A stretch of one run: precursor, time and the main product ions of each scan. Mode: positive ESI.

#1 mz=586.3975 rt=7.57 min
131.0845/134 133.0849/116 177.1167/144
213.1465/108 215.1055/116 261.1452/150
311.2944/490 312.3003/146 317.2466/118
569.5290/999 570.5388/526 571.5349/118
584.3746/116 586.4004/279

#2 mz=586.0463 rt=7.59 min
81.0686/50 89.0579/82 133.0860/215
177.1107/91 283.1743/71 311.2953/999
312.2990/363 313.2971/87 333.1857/76
377.2133/48 421.2421/44 485.3099/42
569.3184/45 569.5292/47

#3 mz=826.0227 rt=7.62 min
133.0866/185 177.1104/94 221.1418/110
311.2943/999 312.2977/385 333.1848/70
377.2120/77 409.2888/96 423.3019/89
497.3418/78 822.5750/70 823.0356/69
823.5533/102 826.0168/503

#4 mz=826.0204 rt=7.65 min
119.0875/130 147.0449/105 177.1229/132
277.2235/107 311.2955/999 312.2970/453
415.2697/130 422.2918/172 423.3026/117
545.3527/100 760.4824/100 822.5435/100
823.5594/257 826.0177/650

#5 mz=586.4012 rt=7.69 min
81.0719/87 97.0653/93 161.1342/118
165.0532/93 171.1333/109 201.0941/89
227.1270/129 261.1437/96 275.1649/93
305.2474/151 311.2945/243 427.3542/87
546.3563/98 586.3982/999

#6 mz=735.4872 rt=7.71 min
89.0594/92 133.0874/91 144.0795/47
147.1184/48 177.1098/99 197.1152/61
265.1420/51 311.2957/999 312.2987/175
377.2169/96 377.3082/65 732.4871/47
733.4936/203 735.4769/123

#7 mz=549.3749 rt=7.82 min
82.0723/45 126.9767/50 135.0467/83
148.0779/47 207.0683/47 209.0306/47
268.1217/70 297.2792/54 311.1693/47
311.2935/222 370.1154/50 511.3901/54
547.3598/142 549.3748/999

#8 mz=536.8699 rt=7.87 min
91.0594/76 95.0857/139 105.0351/69
119.0897/86 123.1154/99 135.1096/82
199.1287/97 283.1838/115 307.1960/134
311.2962/999 312.2926/134 498.3424/92
534.3771/172 535.3642/109

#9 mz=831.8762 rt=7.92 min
133.0862/44 171.1385/875 172.1412/143
177.1127/31 199.1694/123 200.1736/42
227.2009/999 228.2045/246 309.2787/305
310.2836/93 311.2943/226 312.3000/49
828.5977/104 829.6049/92

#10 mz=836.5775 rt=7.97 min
211.0965/29 255.2282/31 309.2770/99
310.2856/35 311.2948/64 312.2979/68
313.3015/31 483.3665/28 505.3443/34
798.5147/33 833.1935/111 833.5533/71
834.5484/57 836.5776/999

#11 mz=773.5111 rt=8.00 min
87.0454/44 95.0875/42 97.1000/42
133.0849/86 177.1125/67 247.2395/56
283.1740/45 309.2793/999 310.2828/163
311.2912/63 327.2836/47 393.2091/83
437.2409/69 773.5212/90

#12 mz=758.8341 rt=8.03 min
95.0892/73 135.1202/70 137.1332/70
149.1352/88 151.1465/76 184.0736/126
243.2134/73 265.2516/106 283.1768/100
300.2908/87 309.2801/999 310.2853/294
325.2748/243 437.2329/96

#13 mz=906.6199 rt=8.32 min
171.1421/40 172.1399/32 199.1717/95
227.2004/91 228.2046/55 229.2081/38
233.1198/38 309.2779/35 477.3509/86
478.3563/36 517.3840/32 902.6675/32
904.6094/46 906.6204/999

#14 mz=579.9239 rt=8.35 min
109.0993/229 115.1108/387 117.0911/347
173.1547/383 175.1321/181 232.2000/184
233.1690/181 321.1570/184 369.2595/225
371.2367/295 389.2489/181 427.3026/217
577.4026/999 578.4119/310

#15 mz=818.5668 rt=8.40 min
171.1369/14 172.1407/38 199.1706/42
200.1747/19 202.1772/18 227.1990/25
228.2036/29 245.1418/18 255.2301/25
256.2352/34 508.4128/13 815.5274/24
816.3973/15 818.5680/999

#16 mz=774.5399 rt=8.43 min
199.1695/40 200.1733/37 201.1729/22
227.2018/29 228.2050/37 772.4995/15
772.5622/13 774.5410/999

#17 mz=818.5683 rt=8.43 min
171.1412/145 227.1286/82 255.2316/121
283.2615/116 309.2756/68 311.2963/117
315.1663/71 460.3648/68 503.3513/74
533.3724/104 647.4934/82 815.5516/110
816.5425/88 818.5679/999

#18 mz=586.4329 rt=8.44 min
135.0772/368 149.0977/337 167.1058/400
183.0988/487 195.1043/524 233.1166/331
293.1783/406 294.1782/325 307.1883/493
315.1534/337 331.1545/437 333.1693/999
345.2047/312 584.4146/406

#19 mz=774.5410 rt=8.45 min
171.1378/26 172.1428/26 173.1460/17
191.1085/16 227.1300/30 227.2020/19
255.2341/43 257.2350/15 275.1993/14
309.2816/15 310.2805/20 545.3554/20
771.5370/19 774.5406/999

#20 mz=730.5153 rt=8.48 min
199.1691/14 227.1998/20 727.4700/27
730.5155/999

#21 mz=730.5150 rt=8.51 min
171.1367/26 172.1419/23 256.2316/27
257.2354/42 339.3216/26 349.2021/29
401.2312/36 705.4717/23 710.5002/23
727.4706/59 727.9663/31 728.4733/43
728.9744/23 730.5139/999

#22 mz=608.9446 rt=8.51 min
115.1132/366 117.0927/633 173.1548/904
199.1740/213 227.2009/999 369.2589/237
370.2721/169 371.2395/257 411.3703/200
487.3213/159 503.3529/163 543.3797/193
606.3913/173 606.4372/271

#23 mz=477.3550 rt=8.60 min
92.1305/87 109.1026/53 139.1462/87
153.1366/89 184.8886/84 203.1467/99
225.1684/75 244.2136/77 249.1240/108
251.0356/84 307.1626/75 431.3029/63
461.3569/79 477.3551/999

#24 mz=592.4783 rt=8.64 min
171.1378/662 172.1415/86 175.1074/49
195.1004/53 199.1696/371 200.1729/75
227.2020/284 228.2038/42 255.2320/999
256.2352/132 257.2419/41 307.1848/46
589.4433/37 590.4388/43

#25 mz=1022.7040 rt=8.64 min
87.0435/32 199.1690/54 200.1720/33
227.2006/321 228.2039/184 229.2058/70
255.2334/46 257.2337/29 272.2236/35
573.4138/32 695.4434/28 1018.7459/38
1020.6819/28 1022.7036/999

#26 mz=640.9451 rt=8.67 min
115.1098/47 117.0907/29 147.1028/29
150.1009/35 153.0972/31 161.1317/29
173.1533/42 209.0804/28 233.1544/31
309.2762/26 313.1974/27 359.1817/32
411.3592/33 640.9449/999

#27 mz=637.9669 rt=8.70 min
115.1128/404 173.1530/999 211.0945/287
231.1969/433 283.2654/360 311.2178/239
313.2011/263 369.2603/295 371.2385/267
411.3591/263 429.2829/481 506.3409/311
635.4515/493 636.4596/457

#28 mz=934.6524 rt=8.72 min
200.1769/21 227.2007/137 228.2039/111
229.2080/26 255.2315/24 256.2358/21
309.2823/45 930.6064/23 930.7017/46
931.1111/20 931.6605/31 931.7044/33
932.6441/26 934.6514/999

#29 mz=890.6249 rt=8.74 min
199.1694/10 227.2013/111 228.2054/90
229.2079/30 255.2344/10 309.2797/11
886.6768/17 887.6702/10 890.6260/999

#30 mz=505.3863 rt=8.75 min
171.1401/76 187.1486/52 193.0876/49
199.1692/82 224.7863/46 227.2003/151
255.2353/86 256.2366/50 347.1884/49
457.2752/35 472.2772/50 503.2852/52
505.3851/999

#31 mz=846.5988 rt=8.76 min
227.2012/85 228.2045/73 229.2077/21
309.2791/12 842.6458/13 846.5990/999

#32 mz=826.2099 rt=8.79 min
95.0861/37 109.1012/34 133.0862/60
227.2003/116 247.2429/38 265.2516/40
309.2797/999 310.2831/219 311.2884/36
325.2757/35 393.2105/53 437.2362/54

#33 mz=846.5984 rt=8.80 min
133.0871/57 171.1378/31 172.1440/30
177.1146/69 247.2438/40 265.2538/49
283.1801/27 283.2626/51 284.2673/68
309.2787/451 310.2831/70 843.5605/29
844.5938/42 846.5983/999

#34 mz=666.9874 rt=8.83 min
115.1110/388 117.0916/285 173.1530/999
175.1321/236 231.1949/296 255.2321/345
311.2195/198 311.2971/198 371.2443/238
387.2685/254 485.3426/285 545.3564/189
664.4834/240 665.4743/205

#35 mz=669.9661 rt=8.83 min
115.1127/48 117.0938/19 173.0981/17
173.1533/67 255.2337/17 369.2635/27
371.2411/16 415.2098/26 417.2241/25
485.3480/19 487.3277/22 621.4172/29
668.4341/18 669.9673/999

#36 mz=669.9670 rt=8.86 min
115.1132/29 117.0917/32 171.1383/62
174.1573/28 231.1975/57 309.2848/36
311.2216/33 369.2560/28 371.2404/41
387.2734/30 417.2256/50 445.3163/27
668.4669/29 669.9659/999

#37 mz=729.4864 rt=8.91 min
89.0604/45 133.0880/55 177.1131/48
247.2428/78 265.2536/142 299.2593/82
309.2795/999 310.2817/262 311.2930/220
312.3014/53 333.1899/51 725.8049/58
727.5075/51 729.4896/270

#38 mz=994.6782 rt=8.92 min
89.0582/36 133.0863/119 166.0916/37
177.1131/97 188.1021/35 221.1390/36
247.2435/37 265.2523/53 283.2627/96
291.2671/41 309.2791/999 310.2828/237
353.3050/35 994.6811/91

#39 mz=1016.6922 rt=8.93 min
133.0856/147 166.0929/34 177.1119/62
188.1044/38 210.1134/35 221.1404/44
265.2539/33 309.2791/999 310.2827/242
311.2893/55 353.3058/32 1014.2128/35
1016.6898/75

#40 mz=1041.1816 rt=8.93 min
117.0900/43 166.0926/49 177.1134/71
283.1752/60 283.2615/42 309.2794/999
310.2827/202 311.2926/155 393.2151/47
1038.1898/73 1038.6964/62 1039.2098/46
1039.6721/209 1041.1813/468

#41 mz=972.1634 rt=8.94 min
133.0857/121 135.1184/42 177.1127/73
210.1149/46 232.1298/58 247.2418/41
265.2528/83 283.1757/39 283.2639/170
309.2795/999 310.2818/231 311.2844/51
325.2733/41 972.1635/84

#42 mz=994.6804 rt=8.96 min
133.0856/185 177.1131/127 188.1056/56
283.2666/67 299.2579/130 309.2801/999
310.2849/269 311.2929/76 353.3047/69
437.2320/62 909.1075/54 909.6038/63
991.7086/55 994.6707/137

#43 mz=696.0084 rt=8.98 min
115.1129/210 117.0904/93 133.0854/118
173.1544/401 231.1953/98 233.1755/110
309.2797/999 310.2830/292 311.2943/113
371.2409/116 387.2738/114 429.2827/121
437.2360/113 693.4942/93

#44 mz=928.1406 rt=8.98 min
133.0876/95 163.1503/35 177.1131/58
247.2440/40 265.2561/36 283.1755/33
283.2630/255 299.2581/69 309.2791/999
310.2833/204 311.2882/48 325.2727/43
928.1413/46

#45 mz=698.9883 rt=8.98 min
115.1125/32 117.0924/22 133.0859/46
173.1551/67 231.1969/27 309.2793/83
310.2826/23 311.2955/44 415.2135/20
417.2272/55 429.2818/22 695.4438/38
696.7836/19 698.9877/999

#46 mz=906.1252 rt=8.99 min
89.0605/47 133.0864/110 177.1122/67
265.2516/67 283.2633/376 284.2685/61
299.2588/48 309.2795/999 310.2824/225
311.2883/39 902.6204/123 903.1266/145
903.6249/124 906.1271/93

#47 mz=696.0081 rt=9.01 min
115.1118/244 117.0922/244 133.0880/200
173.1528/999 231.1973/259 255.1574/224
309.2797/975 311.2910/636 369.2615/211
371.2386/215 429.2831/331 545.3717/209
559.3820/183 693.5184/298

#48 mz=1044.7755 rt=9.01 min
133.0864/39 199.1700/107 227.2012/999
228.2036/182 255.2325/930 256.2362/203
271.2278/47 283.2642/124 299.2586/55
309.2810/178 310.2829/34 311.2939/116
312.2980/33 1044.7750/195

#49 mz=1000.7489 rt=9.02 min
227.2013/999 228.2044/130 255.2328/970
256.2361/159 299.2585/32 309.2791/34
1000.7491/213

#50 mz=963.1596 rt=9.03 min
283.2649/56 291.2695/39 309.2795/999
310.2825/248 311.2934/88 325.2750/76
326.2782/37 353.3056/33 963.1620/53

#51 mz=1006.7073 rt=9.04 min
177.1178/13 227.2010/118 228.2026/71
229.2068/22 255.2324/122 256.2351/93
257.2380/28 309.2808/60 310.2809/21
311.2944/14 1002.7598/35 1003.6611/19
1003.7532/23 1006.7075/999

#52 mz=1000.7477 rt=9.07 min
171.1381/139 199.1699/757 200.1742/146
227.2006/999 228.2050/112 255.2329/920
256.2344/226 283.2648/949 284.2676/252
309.2780/619 310.2827/176 311.2953/650
312.2990/242 1000.7460/306

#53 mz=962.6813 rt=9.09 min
199.1708/38 200.1731/20 227.2009/105
228.2047/70 229.2054/19 255.2319/91
256.2371/85 257.2378/45 283.2666/25
309.2797/29 311.2921/47 959.6449/25
959.7265/28 962.6816/999

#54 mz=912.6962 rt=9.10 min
227.2015/968 228.2047/104 255.2328/999
256.2359/140 912.6965/180

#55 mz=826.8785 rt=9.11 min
159.1032/50 177.1118/44 227.1998/116
265.2506/99 309.2790/999 310.2814/164
311.2939/809 312.2978/204 313.3010/59
325.2715/52 326.2807/46 329.1604/51
377.2155/54 824.5340/57

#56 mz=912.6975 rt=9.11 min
199.1696/40 227.2018/999 228.2050/104
255.2330/976 256.2362/131 283.2637/44
912.6967/162

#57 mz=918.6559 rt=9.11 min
199.1684/10 227.2008/74 228.2043/55
229.2075/18 255.2323/77 256.2359/65
257.2394/23 283.2627/15 284.2666/10
309.2794/19 311.2945/17 914.6983/21
915.7028/17 918.6556/999

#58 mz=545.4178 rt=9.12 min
111.0795/44 123.0778/53 137.1404/44
175.0766/45 199.8394/57 231.1010/61
233.1161/999 234.1188/58 261.1449/122
263.1619/705 264.1714/152 268.2749/45
375.2398/45 545.4136/515

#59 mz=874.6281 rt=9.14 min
227.2010/48 228.2041/38 229.2061/11
255.2315/45 256.2361/46 257.2385/15
309.2785/21 870.6792/18 871.6790/12
873.0758/10 874.6293/999

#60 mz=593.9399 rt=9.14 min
133.0855/325 169.1972/152 177.1125/237
277.1835/152 289.1626/516 310.3109/216
333.1872/999 334.1947/152 375.1982/492
377.2145/786 378.2203/161 385.2652/234
419.2191/173 591.4565/285

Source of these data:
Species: Homo sapiens
Acquired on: maXis
Study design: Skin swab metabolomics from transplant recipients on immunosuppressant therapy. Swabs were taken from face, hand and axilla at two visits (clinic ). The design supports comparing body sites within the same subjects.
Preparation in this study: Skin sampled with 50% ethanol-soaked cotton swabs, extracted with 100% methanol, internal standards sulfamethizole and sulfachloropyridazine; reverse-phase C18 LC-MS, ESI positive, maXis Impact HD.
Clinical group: transplant recipients, chronic illness
Extract: methanol 100%
Side: Left
Material: face skin swab
Treatment: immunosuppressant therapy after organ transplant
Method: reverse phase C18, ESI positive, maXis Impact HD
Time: clinic visit
Study: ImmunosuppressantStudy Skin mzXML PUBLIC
